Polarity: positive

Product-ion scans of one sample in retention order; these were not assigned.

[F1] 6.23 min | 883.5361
227.125 4
297.231 4
299.139 4
567.309 4
583.352 4
586.365 4
879.494 9
879.546 4
879.593 5
880.562 4
880.602 4
881.531 11
881.583 4
883.544 100

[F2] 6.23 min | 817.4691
125.062 8
165.129 10
184.063 10
217.120 7
319.226 11
517.269 7
521.335 7
521.358 7
522.281 7
523.306 10
813.414 7
813.524 7
815.459 7
817.470 100

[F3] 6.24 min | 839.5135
409.273 3
495.308 3
539.287 4
541.328 4
545.326 4
835.434 5
835.546 6
835.574 6
836.446 4
836.553 5
837.476 7
837.531 7
837.570 6
839.512 100

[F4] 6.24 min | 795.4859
319.221 10
477.296 12
478.302 6
495.307 30
496.311 15
497.280 4
497.311 5
499.352 4
501.362 4
791.510 4
792.523 4
793.432 9
793.539 5
795.485 100

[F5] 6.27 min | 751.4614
125.096 4
133.101 3
189.091 3
201.144 3
211.098 3
249.112 3
307.189 3
456.309 3
523.338 4
640.966 3
731.465 3
748.434 4
749.440 23
751.460 100

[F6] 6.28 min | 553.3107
121.064 2
125.098 2
143.103 2
185.080 2
360.267 2
371.241 2
379.142 2
383.236 2
403.733 2
519.760 2
535.361 4
550.354 4
551.320 20
553.313 100

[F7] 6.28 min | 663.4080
151.112 2
184.073 3
227.125 2
319.223 4
365.266 2
366.268 2
454.354 2
624.404 2
660.370 4
660.416 4
661.344 5
661.385 5
661.440 4
663.409 100

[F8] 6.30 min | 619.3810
227.925 19
245.934 21
269.935 18
319.224 100
320.227 55
331.953 19
393.971 29
413.974 20
455.985 22
475.990 22
477.988 24
540.006 71
558.012 30
619.383 91

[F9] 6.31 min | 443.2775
121.102 2
147.121 2
155.084 2
159.118 2
187.144 2
193.121 3
203.173 2
425.310 2
427.291 3
427.355 3
441.261 2
441.303 3
441.337 5
443.276 100

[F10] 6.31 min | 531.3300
129.093 1
133.088 1
137.133 1
171.104 1
203.102 1
217.134 1
227.136 1
239.126 1
245.136 2
313.237 1
379.300 1
511.347 2
529.357 4
531.328 100

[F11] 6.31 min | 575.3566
135.116 3
171.101 2
284.137 2
285.201 2
319.225 2
327.261 2
331.261 2
537.367 2
558.360 2
572.375 2
573.343 2
573.385 2
573.425 3
575.356 100

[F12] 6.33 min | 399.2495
81.068 6
97.098 3
117.070 3
157.071 3
173.132 3
189.152 4
210.135 3
359.243 3
381.284 4
381.313 6
390.251 4
397.264 4
397.342 3
399.250 100
